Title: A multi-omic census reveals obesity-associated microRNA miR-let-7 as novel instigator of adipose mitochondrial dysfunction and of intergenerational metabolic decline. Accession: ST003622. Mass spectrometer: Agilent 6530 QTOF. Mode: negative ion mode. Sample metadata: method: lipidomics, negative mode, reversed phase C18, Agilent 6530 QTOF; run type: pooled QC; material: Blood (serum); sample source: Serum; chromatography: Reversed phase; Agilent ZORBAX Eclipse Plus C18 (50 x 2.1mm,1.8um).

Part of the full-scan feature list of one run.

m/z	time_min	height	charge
234.977	0.11	1.2e3	-
155.029	0.11	8.4e2	-
422.143	0.13	1.6e3	-
483.134	0.13	1.0e3	-
203.029	0.14	9.6e2	-
291.198	0.15	1.1e3	-
335.032	0.15	9.7e2	-
195.994	0.18	9.9e2	-
785.002	0.18	1.1e3	-
256.236	0.19	1.3e3	-
341.111	0.22	1.9e3	-
219.008	0.22	1.4e3	-
221.009	0.22	1.3e3	-
203.025	0.22	1.0e3	-
440.994	0.22	8.4e2	-
305.214	0.22	1.0e3	-
103.978	0.22	9.5e2	-
227.202	0.23	1.1e3	-
377.086	0.23	9.4e2	-
157.120	0.23	8.4e2	-
277.181	0.24	1.0e3	-
431.168	0.24	9.3e2	-
224.027	0.25	1.8e3	-
283.035	0.25	1.3e3	-
253.031	0.25	1.2e3	-
292.027	0.25	1.1e3	-
155.028	0.25	8.7e2	-
744.993	0.25	8.2e2	-
146.969	0.26	1.6e3	-
209.003	0.27	1.2e3	-
397.230	0.27	1.2e3	-
240.980	0.27	9.8e2	-
1648.999	0.30	1.8e3	-
1200.781	0.30	9.3e2	-
1040.031	0.30	9.1e2	-
958.976	0.43	1.7e3	-
113.072	0.46	1.1e3	-
113.071	0.52	1.1e3	-
113.073	0.55	1.1e3	-
982.994	0.67	1.2e3	-
